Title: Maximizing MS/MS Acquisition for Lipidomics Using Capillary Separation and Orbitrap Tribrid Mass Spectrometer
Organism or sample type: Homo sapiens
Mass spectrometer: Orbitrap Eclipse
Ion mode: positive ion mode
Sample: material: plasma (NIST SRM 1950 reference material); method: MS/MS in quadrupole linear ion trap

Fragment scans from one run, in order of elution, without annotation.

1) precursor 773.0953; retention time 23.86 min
184.079:100 184.982:31 186.044:21 299.068:10 489.930:10 239.196:9 220.984:8 225.027:8 269.251:8 507.809:7 649.548:7 225.893:6 222.100:6 167.127:6

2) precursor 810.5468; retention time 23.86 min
184.092:100 185.051:42 186.055:35 187.021:8

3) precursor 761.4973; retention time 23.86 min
184.044:100 573.647:63 571.585:22 572.540:20 621.518:17 184.979:9 719.503:6 164.049:6 703.366:4 599.672:4 125.122:4 285.003:4 121.005:3

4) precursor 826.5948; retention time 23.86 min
646.529:100 770.558:31 147.014:20 645.557:14 624.629:12 86.091:11

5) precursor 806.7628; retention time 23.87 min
86.918:100 99.869:83 185.887:46 497.376:42 126.898:37 496.386:36 95.968:26 99.066:25 551.357:25 624.572:24 479.343:24 106.897:22 478.395:21 105.892:17

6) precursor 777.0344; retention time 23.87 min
184.090:100 595.419:58 513.078:44 428.990:37 146.839:36 386.812:35 142.096:28 717.896:27 544.740:26 512.715:25 581.295:25 719.549:24 470.982:24 593.978:23

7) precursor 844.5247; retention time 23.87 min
184.053:100 787.472:85 264.309:60 265.084:37 162.910:29 663.355:26 266.200:18 569.680:17 522.513:13 253.276:13 298.964:13 164.955:12 282.152:8 125.095:7

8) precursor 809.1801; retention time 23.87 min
184.061:100 185.021:35 186.029:22 86.111:6

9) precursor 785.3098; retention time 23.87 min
184.062:100 185.037:26 185.996:24 265.145:5 186.976:4

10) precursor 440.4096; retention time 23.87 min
440.403:100 340.279:63 300.350:12 384.089:11 283.257:11 71.073:10 328.199:9 97.049:6 89.085:5 370.436:4 83.022:4 56.964:4 202.130:4 184.018:4

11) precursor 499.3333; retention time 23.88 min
443.316:100 387.184:15 184.225:10 185.077:5 481.352:4 105.048:4 123.143:3

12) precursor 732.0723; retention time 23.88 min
184.111:100 272.312:48 185.082:15 604.005:8 384.902:6 86.058:6 440.004:5 412.297:5 550.025:4 540.674:4 591.085:4 541.062:3 186.014:3 71.079:3

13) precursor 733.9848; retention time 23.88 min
184.159:100 427.001:58 483.715:40 592.171:36 542.994:35 605.869:30 515.073:28 414.288:28 510.992:27 263.008:25 384.664:24 610.921:22 470.030:22 252.136:22

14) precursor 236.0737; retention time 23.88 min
219.056:100 140.983:56 95.068:44 180.084:34 77.074:10 104.116:10 57.927:8 55.947:8 105.071:8 218.109:7 133.042:7 179.081:6 102.141:6 59.016:5

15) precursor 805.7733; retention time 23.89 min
86.991:100 496.391:75 182.903:54 478.371:42 550.406:35 128.032:33 623.524:31 107.006:21 185.850:11 568.349:10 106.142:9 313.258:7 419.319:6 101.873:5

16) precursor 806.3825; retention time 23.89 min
183.899:100 125.936:20 496.381:14 86.887:13 478.430:8 550.434:7 126.850:6 623.589:6 95.941:4

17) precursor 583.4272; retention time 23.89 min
527.443:100 471.403:34

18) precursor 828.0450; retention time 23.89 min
646.557:100 770.536:28 645.545:27 147.049:20 624.556:16 86.054:14 769.535:7 184.066:3

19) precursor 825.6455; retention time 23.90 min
184.117:100 478.302:12 185.140:9 86.038:7 766.551:5 184.813:5 104.121:4 125.166:4 550.264:3 253.099:3

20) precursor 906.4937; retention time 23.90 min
628.603:100 267.296:52 102.103:48 310.186:37 305.948:30 266.298:20 283.861:18 306.963:16 478.270:14 322.174:12 184.079:11 567.463:10 491.415:10 550.199:10

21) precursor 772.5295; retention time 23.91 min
184.101:100 184.997:28 385.248:14 186.035:10 388.289:4 86.121:4

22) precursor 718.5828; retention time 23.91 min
184.012:100 538.569:38 556.560:12 300.339:9 282.341:6 264.332:5 520.571:4 184.939:4 318.336:3

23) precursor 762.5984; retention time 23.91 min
184.134:100 573.608:49 571.636:22 762.603:15 572.592:12 621.490:10 184.991:9 86.069:7 703.560:6 164.000:4 579.535:4 149.069:3

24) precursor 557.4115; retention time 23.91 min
445.288:100 501.399:54 539.619:13 389.202:11 59.935:3 283.312:3 300.192:3

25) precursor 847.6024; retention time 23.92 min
184.047:100 787.402:66 663.526:32 264.272:29 162.965:27 569.664:22 265.257:18 86.058:17 198.010:11 165.079:7 266.238:7 239.228:5 185.071:5 505.680:5

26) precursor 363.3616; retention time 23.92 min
148.955:100 57.000:54 250.978:26 95.051:14 71.011:14 307.121:12 141.146:8 195.049:7 109.076:6 345.360:6 69.002:6 137.100:5 135.031:5 181.182:5

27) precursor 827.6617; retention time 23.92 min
184.068:100 644.623:39 768.526:11 86.031:9 185.102:5 146.912:3

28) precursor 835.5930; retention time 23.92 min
184.060:100 185.033:34 186.085:22

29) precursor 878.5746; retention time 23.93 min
601.578:100 184.094:20 264.314:13 341.318:12 95.060:7 305.949:6 125.081:5 602.194:5 81.037:4 163.086:4 172.885:4 104.086:4 552.304:3 526.118:3

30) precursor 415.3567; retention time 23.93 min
151.025:100 119.010:55 191.085:47 120.079:37 150.028:32 152.042:17 164.066:7 177.058:6 373.340:5 205.154:4

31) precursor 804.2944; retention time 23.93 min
621.561:100 745.529:43 85.997:40 146.939:33 184.079:26 599.518:22 68.996:6 622.127:5 621.169:3

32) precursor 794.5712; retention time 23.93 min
184.014:100 672.475:48 185.060:21 147.049:12 185.988:7 86.054:5 650.602:5

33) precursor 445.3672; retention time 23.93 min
203.102:100 204.072:56 358.977:56 185.132:24 139.087:22 389.279:21 186.088:19 71.090:17 167.076:14 72.979:13 149.048:13 333.220:11 91.041:11 56.950:11

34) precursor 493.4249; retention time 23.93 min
437.309:100 95.106:71 71.034:62 155.039:48 85.072:44 80.954:37 83.065:35 109.034:32 68.999:31 135.107:28 475.348:25 57.016:24 66.992:23 121.134:22

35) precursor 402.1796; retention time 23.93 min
99.066:100 296.145:43 226.022:43 100.135:39 240.041:34 224.985:34 239.061:29 171.093:28 222.074:25 221.093:19 149.023:17 314.209:15 347.201:12 295.114:11

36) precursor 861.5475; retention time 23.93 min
184.084:100 185.056:31 601.610:23 186.057:19 86.117:8

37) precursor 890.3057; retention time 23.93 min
268.252:100 634.148:71 590.021:67 269.225:59 183.994:48 294.208:40 872.400:30 83.032:28 104.049:26 590.469:26 478.559:25 324.097:22 844.500:19 550.274:19

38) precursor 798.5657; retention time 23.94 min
184.060:100 739.505:81 615.563:75 377.182:31 85.980:18 146.985:15 355.274:11 597.465:6 467.272:6 593.632:6 185.007:4 740.121:3

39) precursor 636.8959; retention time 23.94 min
184.003:100 104.125:77 581.304:17 618.533:15 400.849:11 470.687:10 554.891:10 513.062:9 384.766:9 86.121:8 538.960:8 428.659:7 443.735:7 429.083:7

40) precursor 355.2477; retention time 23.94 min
285.067:100 72.964:65 91.017:57 56.968:22 267.134:16 268.988:15 249.219:15 95.081:8 109.057:6 123.056:6 71.055:5 99.035:5 97.082:5 121.107:5

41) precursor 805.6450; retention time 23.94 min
184.080:100 622.558:44 746.550:17 146.895:14 805.643:13 86.092:11 600.529:8 621.568:5

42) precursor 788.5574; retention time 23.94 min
184.055:100 729.505:35 310.303:27 267.172:21 605.436:18 292.300:15 185.016:9 86.045:8 147.030:8 109.127:7 266.288:7 95.095:6 81.039:5 97.102:5

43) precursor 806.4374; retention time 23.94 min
183.858:100 88.065:26 496.385:6 550.342:3 478.406:3 623.575:3

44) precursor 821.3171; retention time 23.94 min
86.049:100 184.037:63 130.095:15 697.580:12 86.939:8 94.983:8 185.090:6 81.073:6 146.920:6 111.987:5 589.971:5 546.088:5 522.038:5 84.087:5

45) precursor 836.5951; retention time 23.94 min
184.066:100 185.116:41 186.076:38 86.071:7 187.101:5

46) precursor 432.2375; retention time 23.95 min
135.151:100 167.023:41 165.988:26 165.071:19 168.103:17 56.999:16 207.207:14 128.965:14 107.041:12 85.030:11 281.068:11 68.922:11 158.977:10 118.834:9

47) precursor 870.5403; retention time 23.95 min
811.440:100 687.568:71 184.056:60 86.070:51 162.999:41 262.278:20 812.176:11 264.219:8 80.871:6 649.610:6 616.367:6 314.280:5 184.931:5 125.027:4

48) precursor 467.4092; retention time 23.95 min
71.056:100 95.064:91 109.087:75 81.113:75 155.102:73 85.031:62 56.982:48 83.091:38 97.099:36 239.287:29 111.064:26 68.953:24 66.947:23 137.093:20

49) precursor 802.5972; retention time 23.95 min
184.106:100 619.553:46 743.537:15 146.954:7 185.078:4 597.517:4

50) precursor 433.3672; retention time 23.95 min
167.058:100 119.111:97 71.071:74 56.954:57 83.021:52 85.119:50 120.115:46 151.065:44 148.954:39 135.099:30 97.031:27 69.020:27 136.041:15 191.115:15

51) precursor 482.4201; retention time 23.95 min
123.160:100 267.239:69 81.038:32 184.056:21 56.950:20 109.085:20 285.260:19 89.006:16 97.109:15 72.020:15 283.160:15 249.247:15 133.118:14 71.036:14

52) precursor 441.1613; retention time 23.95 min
98.966:100 352.099:35 381.143:33 158.932:33 181.051:19 95.020:14 356.853:13 385.181:12 121.126:11 265.219:10 83.023:9 203.096:9 153.002:9 68.962:8

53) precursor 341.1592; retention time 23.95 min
98.970:100 73.019:63 91.054:56 324.896:20 57.006:19 70.949:14 55.014:12 95.033:12 85.086:8 83.120:8 285.181:8 69.099:7 97.004:6 109.122:6

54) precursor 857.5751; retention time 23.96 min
184.009:100 674.544:97 798.518:31 673.589:30 672.618:30 146.919:21 652.517:14 86.120:11 797.467:10 185.171:8 675.050:5 797.863:4 514.296:4 671.497:4

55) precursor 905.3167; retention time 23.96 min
628.649:100 310.248:76 184.037:73 306.041:49 306.956:25 287.155:23 266.855:18 671.599:17 203.119:17 86.052:17 104.038:16 658.685:15 733.466:15 271.886:15

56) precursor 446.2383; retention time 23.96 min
99.007:100 360.019:50 204.124:21 202.970:16 73.056:16 358.939:15 205.147:15 91.069:12 149.015:10 166.935:10 428.354:9 185.121:8 71.072:8 390.255:7

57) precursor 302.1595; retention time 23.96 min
98.938:100 213.085:15 141.078:8 102.074:6 123.065:3

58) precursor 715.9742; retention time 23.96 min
184.050:100 426.891:43 510.944:39 384.754:36 578.952:29 468.995:25 514.871:24 542.956:24 606.076:23 356.659:20 441.779:19 592.047:14 483.863:10 564.975:9

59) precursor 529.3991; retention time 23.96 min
184.070:100 104.037:69 511.456:19 86.111:6 258.024:4 494.522:4 346.430:3 102.119:3

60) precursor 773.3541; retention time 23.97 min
314.239:100 184.148:61 756.452:23 185.054:20 186.077:17 386.320:14 385.308:10 183.823:7 489.957:6 649.557:5 146.967:4 222.109:4 295.039:4 239.048:4

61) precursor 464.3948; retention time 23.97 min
360.982:100 464.392:63 199.056:45 431.018:28 435.198:19 149.050:18 359.053:17 180.958:16 73.076:16 359.958:15 171.148:14 429.494:12 90.928:12 74.073:11

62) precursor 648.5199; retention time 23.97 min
648.523:100 337.254:77 184.064:12 613.474:10 80.993:5 217.148:5 133.054:4 121.154:3 109.117:3 66.984:3 96.991:3 357.182:2 135.133:2

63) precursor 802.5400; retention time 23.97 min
184.070:100 619.554:55 743.480:29 86.087:15 146.900:12 597.494:5

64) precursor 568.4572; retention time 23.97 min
368.397:100 184.082:64 123.061:17 311.379:10 104.127:7 515.432:6 81.063:5 550.434:4 533.491:4 394.673:4 95.068:3 85.087:3 86.056:3

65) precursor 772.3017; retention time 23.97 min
184.028:100 185.001:24 385.225:14 490.087:10 648.562:9 186.024:9 268.274:8 147.020:5 388.275:5 239.003:4 534.038:4 86.121:3

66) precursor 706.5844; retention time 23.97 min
184.042:100 185.011:39 185.971:29 706.584:7 187.122:5 86.095:4

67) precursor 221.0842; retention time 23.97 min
148.970:100 73.014:18 91.116:16 209.126:10 93.088:10 177.019:7 74.998:6 121.111:6 163.073:5 95.012:5 181.081:5 69.094:4 205.050:4 56.932:4

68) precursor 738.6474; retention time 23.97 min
184.041:100 679.479:50 555.494:15 533.600:14 597.502:14 86.073:12 147.005:11 71.055:5 313.353:4 89.077:3

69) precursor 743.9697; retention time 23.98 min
184.076:100 571.502:34 620.954:29 496.891:17 538.805:14 412.777:13 240.207:10 511.800:7 489.903:7 539.148:7 455.004:7 469.797:6 578.781:6 427.660:6

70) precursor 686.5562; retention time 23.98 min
183.966:100 570.629:93 359.049:8 626.562:6 571.228:6 502.597:6 225.038:6 359.882:6 429.097:5 355.059:5 272.233:4 95.127:4 355.904:4 430.056:4

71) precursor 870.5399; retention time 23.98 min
282.984:100 812.540:95 184.079:84 86.057:56 786.550:45 162.959:41 688.266:35 611.661:31 589.571:22 184.965:14 91.126:13 264.216:13 315.287:13 688.618:12

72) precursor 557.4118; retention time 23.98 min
446.239:100 397.356:90 502.397:63 369.319:44 445.314:32 446.678:10 501.511:8 123.144:7 100.071:7 283.286:7 102.042:6 155.121:6 81.066:6 132.108:5

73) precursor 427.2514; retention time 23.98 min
203.065:100 139.137:29 185.108:28 71.023:13 121.100:12 57.048:9 81.061:3

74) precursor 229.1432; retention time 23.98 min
100.016:100 68.993:24 108.078:15 114.156:14 115.090:12 54.962:12 88.068:8 109.085:8 95.116:7 182.997:7 56.993:6 105.001:6 97.040:6 150.967:5

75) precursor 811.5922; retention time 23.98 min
184.139:100 185.073:38 186.047:25 86.038:6 187.060:3

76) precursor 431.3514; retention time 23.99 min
165.057:100 167.040:94 166.044:93 207.085:21 56.977:18 164.121:18 71.068:18 163.089:18 403.395:16 206.133:15 193.120:14 191.120:14 177.163:13 220.127:12

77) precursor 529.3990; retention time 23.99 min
184.074:100 512.412:28 185.025:27 105.117:16 369.401:8 86.077:6 495.410:6 258.073:4 347.397:4

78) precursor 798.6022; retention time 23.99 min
184.082:100 615.584:66 739.524:45 86.045:13 146.990:12 377.225:11 593.539:6 467.325:5 355.361:5

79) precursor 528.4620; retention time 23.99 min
493.472:100 102.117:69 339.323:64 229.205:64 311.318:45 184.075:37 257.123:33 472.521:11 86.068:10 84.986:7 510.399:6 81.092:6 56.980:5 265.292:5

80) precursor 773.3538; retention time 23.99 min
184.148:100 315.336:27 314.242:18 86.041:14 715.494:11 591.475:6 508.953:6 185.048:6 147.015:5 757.296:4 221.098:4 549.934:4 512.863:3

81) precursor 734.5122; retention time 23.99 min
183.982:100 385.326:30 185.020:27 350.205:10 186.054:10 610.522:5 86.100:3 95.031:3

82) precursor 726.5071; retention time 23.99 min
543.530:100 667.523:83 542.519:12 146.935:8 666.557:6 585.564:5 184.026:5 264.287:4 299.295:3 543.060:3

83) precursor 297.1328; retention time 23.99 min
227.045:100 225.040:51 81.059:50 91.077:46 133.000:37 282.994:36 69.014:34 56.972:32 281.049:30 97.038:25 225.971:24 95.057:22 83.004:21 109.129:18

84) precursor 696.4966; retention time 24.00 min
361.386:100 336.230:53 119.120:20 251.194:19 133.014:15 238.166:14 95.059:14 106.967:13 69.013:13 623.426:12 269.104:11 129.171:11 203.048:10 138.086:10

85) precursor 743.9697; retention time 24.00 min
184.122:100 570.591:80 620.046:19 537.943:18 510.791:14 453.768:10 495.791:8 468.731:7 346.326:5 577.803:5 272.287:5 570.138:4 383.910:4 411.684:3

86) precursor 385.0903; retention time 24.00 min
225.052:100 356.771:65 238.976:43 221.091:43 99.007:40 298.982:21 227.013:20 148.940:20 91.024:18 167.043:17 73.033:14 160.036:11 102.107:11 295.181:9

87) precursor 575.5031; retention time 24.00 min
95.118:100 81.050:64 123.167:44 109.026:43 66.997:42 70.998:40 83.068:37 69.025:30 263.060:26 97.021:25 519.381:24 239.200:22 111.094:17 93.020:17

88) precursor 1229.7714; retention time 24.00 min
522.581:100 540.582:26 204.009:10 284.283:10 126.131:9 144.177:7 645.678:4 256.285:4 781.810:4 266.251:4 85.962:4 186.050:4 137.975:3 666.535:3

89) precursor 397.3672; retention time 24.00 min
99.071:100 71.020:97 57.004:40 119.059:35 81.092:34 94.999:32 85.032:25 66.975:21 379.384:20 285.328:16 109.097:14 113.010:13 370.030:13 121.146:13

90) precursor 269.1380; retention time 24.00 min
99.086:100 56.958:56 99.998:40 71.068:40 158.136:32 54.976:25 55.904:12 227.925:8 123.093:7 209.983:7 85.107:7 105.068:7 81.079:7 217.098:7

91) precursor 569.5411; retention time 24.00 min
457.344:100 513.398:85 95.066:40 81.116:30 71.062:29 271.324:29 225.177:27 82.998:25 109.111:23 69.045:19 135.064:18 369.330:17 85.114:16 183.977:16
